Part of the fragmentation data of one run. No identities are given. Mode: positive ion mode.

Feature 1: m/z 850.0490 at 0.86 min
strong (>30%): 808.0043 850.0470
medium (5-30%): 246.9246 319.9362 563.9635 675.9789 809.0038 810.0272
weak (<5%): 225.1100 234.9683 237.9749 248.9166 251.1376 251.1944 254.9737 299.9387 304.9238 317.9459 337.9543 348.9730 359.9413 368.9689 387.9808 409.9471 431.9609 451.9503 472.9642 480.9875 497.9599 521.9564 543.9543 564.9531 655.9670 677.9610 696.0017 807.8578

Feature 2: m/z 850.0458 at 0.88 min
strong (>30%): 808.0009
medium (5-30%): 175.9962 299.9239 411.9404 543.9769 563.9756 675.9969 809.0183 850.0526
weak (<5%): 186.0904 228.9038 236.9666 246.9331 255.9707 267.0064 302.1007 317.9382 339.9356 348.9829 352.1989 359.9683 366.2003 394.2254 451.9432 502.0101 504.0138 523.9436 553.0299 554.0347 555.0229 601.9959 625.0558 655.9603 723.5883 775.9771 803.0068

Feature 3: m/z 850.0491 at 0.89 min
strong (>30%): 807.9910 850.0441
medium (5-30%): 236.9629 339.9380 451.9514 675.9713 808.9995
weak (<5%): 227.0835 244.9325 245.9317 247.9461 267.0147 300.9982 305.2163 319.0837 320.9132 328.9774 337.9430 411.9489 431.9309 450.9240 454.8514 520.9661 523.9492 543.9537 544.9281 563.9641 564.9401 564.9988 583.9624 652.2620 655.9681 677.9680 792.9537 808.4644 809.9997

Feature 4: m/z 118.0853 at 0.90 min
strong (>30%): 118.0866
medium (5-30%): 85.9421

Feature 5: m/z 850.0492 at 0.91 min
strong (>30%): 807.9990 850.0511
medium (5-30%): 451.0966 543.9772 655.9872 675.9999 809.0245 810.0223
weak (<5%): 167.9306 173.9973 231.9224 232.9144 243.9500 249.8924 311.1913 315.9402 316.9621 323.2206 348.9746 359.9446 368.9766 373.9914 404.1116 429.9602 431.9477 440.0011 442.9917 454.9602 471.9614 517.2247 636.9540 676.9774 681.0892 694.0027 789.9604

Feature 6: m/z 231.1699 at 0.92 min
strong (>30%): 231.1734
medium (5-30%): 117.0807 153.1059 157.0844

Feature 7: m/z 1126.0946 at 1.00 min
strong (>30%): 188.0718 205.0970 922.0194
medium (5-30%): 206.0993
weak (<5%): 141.0524 161.0989 189.0720 203.0440 205.0139 207.1086 309.0972 339.9350 527.8489 565.9625 575.3817 659.3004 678.9733 694.8995 853.1264 922.9908 943.9780

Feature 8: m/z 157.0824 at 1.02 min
strong (>30%): 157.0845
medium (5-30%): 125.0042

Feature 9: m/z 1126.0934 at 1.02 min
strong (>30%): 188.0731 205.0985
medium (5-30%): 189.0732 206.1038 922.0264
weak (<5%): 91.0590 208.0532 331.9742 565.9726 789.9929 923.0229

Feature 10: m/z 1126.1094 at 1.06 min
strong (>30%): 188.0709 205.0986 922.0211
medium (5-30%): 191.0788 206.1005 923.0129
weak (<5%): 159.0952 189.0738 209.0750 411.0375 453.9572 574.2629 677.9727 750.9766 924.0327 944.9639

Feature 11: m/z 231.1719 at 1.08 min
strong (>30%): 231.1722
medium (5-30%): 118.0883 162.0121 179.9981 211.1172 215.1943
weak (<5%): 148.0226

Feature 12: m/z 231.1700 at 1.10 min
strong (>30%): 231.1739
medium (5-30%): 184.1169 184.9398 185.1139 185.1627 187.1501 213.1974 214.1177
weak (<5%): 118.0862 196.9149

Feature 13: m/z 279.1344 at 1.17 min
strong (>30%): 116.0725 136.0746 279.1362
medium (5-30%): 91.0527 159.0945 166.0883 169.1194 183.1021 206.2039 211.9361 217.1118 220.0909 222.0100 223.1242 237.1697 238.1060 257.1506 258.0864 277.1424 277.2143
weak (<5%): 158.1020

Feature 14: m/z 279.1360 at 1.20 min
strong (>30%): 125.0949 136.0707 279.1392
medium (5-30%): 76.0370 116.0695 166.0857 177.1473 193.1648 219.2071 233.1387 243.1667 251.0698 263.2302 268.0351

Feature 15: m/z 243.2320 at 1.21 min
strong (>30%): 167.1384 179.0701 184.1045 197.1247 209.1087 216.1230 219.0590 225.1432
medium (5-30%): 183.1815 239.2098

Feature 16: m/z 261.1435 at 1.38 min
strong (>30%): 261.1399
medium (5-30%): 130.0528 132.0976 170.1170 198.1048 201.0939 225.1450 244.1165
weak (<5%): 198.9709 200.9568

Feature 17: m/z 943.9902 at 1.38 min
strong (>30%): 943.9942
medium (5-30%): 205.0879
weak (<5%): 267.1310 323.9870 354.0245 421.6825 489.9045 534.0819 552.1573 552.9230 590.3517 628.7245 686.1176 689.1694 738.9393 795.0726 844.9130 901.9639

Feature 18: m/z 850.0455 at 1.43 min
strong (>30%): 807.9971
medium (5-30%): 236.9571 275.9251 319.9284 339.9431 563.9802 675.9497 809.0276 850.0531
weak (<5%): 173.9861 245.9256 248.9184 258.9513 268.9383 277.9586 293.1830 295.9581 325.1983 328.9678 338.9295 348.9675 359.9503 370.9806 431.9349 451.9385 473.9651 485.1495 501.1442 503.9668 543.9639 560.8115 563.9493 575.8942 655.1404 655.9783 809.9918

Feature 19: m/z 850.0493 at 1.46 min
strong (>30%): 807.9988 850.0530
medium (5-30%): 245.9418 359.9549 431.9417 452.9404 543.9568 675.9974 809.0125
weak (<5%): 193.0837 225.1091 228.9237 278.9370 295.1478 299.9221 304.9251 319.9391 320.9383 388.9915 391.9485 405.0120 457.0046 475.9682 500.9737 523.9620 563.9594 563.9897 564.9716 583.9770 655.9554 656.0032 676.9873 693.9894 810.0090 811.0076 826.8255

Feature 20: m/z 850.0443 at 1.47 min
strong (>30%): 807.9982 850.0416
medium (5-30%): 227.9206 227.9409 232.9246 245.9359 299.9385 317.9608 320.9123 386.9641 411.9353 523.9526 543.9569 583.9549 635.9735 655.9651 675.9654 693.9953 809.0168
weak (<5%): 228.9025 235.0183 324.9422 337.2101 403.1468 431.9412 437.0248 451.9324 452.9441 462.9782 521.9473 563.9856 578.1568 634.0611 714.0980 747.0760 810.0119

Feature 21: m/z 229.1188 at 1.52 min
strong (>30%): 183.1153 184.1205 229.1203
medium (5-30%): 86.0935 95.0807 116.0642 118.0847 135.0744 139.1087 141.9603 153.0906 159.0875 165.0983 213.1123 221.0784
weak (<5%): 208.0199

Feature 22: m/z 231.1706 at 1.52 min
strong (>30%): 231.1667
medium (5-30%): 183.1126 184.1188 203.1761 207.0278
weak (<5%): 187.2063

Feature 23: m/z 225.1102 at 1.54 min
strong (>30%): 225.1132
medium (5-30%): 141.9630 159.9705 167.0756

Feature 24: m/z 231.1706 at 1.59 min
strong (>30%): 231.1706
medium (5-30%): 184.1338

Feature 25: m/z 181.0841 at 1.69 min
strong (>30%): 181.0828
medium (5-30%): 138.0506 159.9679

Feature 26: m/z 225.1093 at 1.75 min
strong (>30%): 225.1057
medium (5-30%): 99.0414 113.0891 139.1009 143.1533 152.9589 165.1301 179.1340 182.9894 189.1284 202.9716 207.0598 208.1356 209.1781
weak (<5%): 159.9682 220.0153

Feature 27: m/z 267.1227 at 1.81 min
strong (>30%): 267.1210
medium (5-30%): 100.0518 191.1081 191.1761 209.1162 219.2080 220.9144 232.0973 237.2142 243.0259 249.1381

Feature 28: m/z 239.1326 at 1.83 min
strong (>30%): 105.0709 114.1455 133.0836 139.1177 139.1509 171.1347 175.9377 193.1333 203.1880 205.0388 221.1188 223.1263
medium (5-30%): 122.0560 140.0272

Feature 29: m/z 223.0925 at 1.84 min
strong (>30%): 223.0910
medium (5-30%): 95.0827 159.9717 177.9847 182.9800 183.0997 206.1314 207.0993 212.9104

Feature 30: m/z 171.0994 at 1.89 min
strong (>30%): 171.1007
medium (5-30%): 125.0945 126.9451 143.9685 153.0849 163.0323
weak (<5%): 161.8819

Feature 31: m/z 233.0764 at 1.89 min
strong (>30%): 233.0794
medium (5-30%): 198.1168

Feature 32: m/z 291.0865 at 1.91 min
strong (>30%): 123.0440 291.0905
medium (5-30%): 97.0647 124.0542 139.0366 140.0382 146.0622 151.0367 153.0567 165.0512 179.0850 188.0779 191.0143 207.0789 228.1240 230.8964 245.0633 245.1534 247.1002 257.1379 273.0940 273.1916 274.1156 288.1129 289.2687
weak (<5%): 89.0571 203.0676

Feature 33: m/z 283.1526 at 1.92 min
strong (>30%): 179.0840 223.0887 243.2288 265.2558 283.1502
medium (5-30%): 109.0995 129.1037 149.1308 163.1451 165.1613 207.1053 219.2131 225.2241 226.0704 237.1773 241.0731 241.2633 247.2442 261.2357 281.1027

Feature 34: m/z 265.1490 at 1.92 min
strong (>30%): 118.0847 120.0797 166.0859 183.1158 187.0963 207.0964 231.1335 245.2325 249.0888
medium (5-30%): 221.1130 225.1130

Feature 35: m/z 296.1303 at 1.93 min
strong (>30%): 166.0887
medium (5-30%): 120.0812 149.0580 150.0607 151.1456 167.0922 186.0901 187.0915 193.1241 195.1692 199.0808 232.1061 237.2267 239.0934 239.2240 249.1206 250.1258 255.2277 270.0294 275.2605 277.1055 278.1031 279.1409 294.1743 296.1288
weak (<5%): 233.0245

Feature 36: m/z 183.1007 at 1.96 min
strong (>30%): 159.9664 183.0995
medium (5-30%): 91.0523 105.0668 137.0916 137.9667 141.1086 165.1276 166.1022 177.9738
weak (<5%): 141.9551 160.9770

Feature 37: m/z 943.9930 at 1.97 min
strong (>30%): 943.9863
medium (5-30%): 369.1117 383.0052 389.1064 399.9782 500.1323 502.1674 537.1456 538.1777 539.0259 561.2078 609.1760 653.3076 794.9980
weak (<5%): 300.8545 340.7118 465.4737 554.9779 674.2778 677.9825 688.2254 901.3773

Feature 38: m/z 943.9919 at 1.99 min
strong (>30%): 943.9882
medium (5-30%): 286.0365 342.1137 365.1106 369.0576 459.2236 618.9110 771.9522 785.0532
weak (<5%): 310.0536 370.9714 406.0052 418.0807 468.9304 657.9856 717.3040 734.3450 736.3209 790.0146

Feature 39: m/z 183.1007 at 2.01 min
strong (>30%): 165.0938 183.1030
medium (5-30%): 96.9732 99.0406 119.0895 124.1190 131.9703 155.0627 159.9682 165.0516
weak (<5%): 155.1096

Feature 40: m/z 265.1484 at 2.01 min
strong (>30%): 265.1507
medium (5-30%): 130.0443 131.0921 137.1568 137.9095 153.0914 171.0809 175.0686 199.1216 207.1361 225.2207 229.9529 247.1326 259.1140

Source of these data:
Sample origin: Homo sapiens
MS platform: maXis
Preparation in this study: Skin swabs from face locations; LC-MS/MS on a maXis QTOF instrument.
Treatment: Colgate facial cleanser
Time: day 14, 24 hours after use
Material: facial skin swab
Data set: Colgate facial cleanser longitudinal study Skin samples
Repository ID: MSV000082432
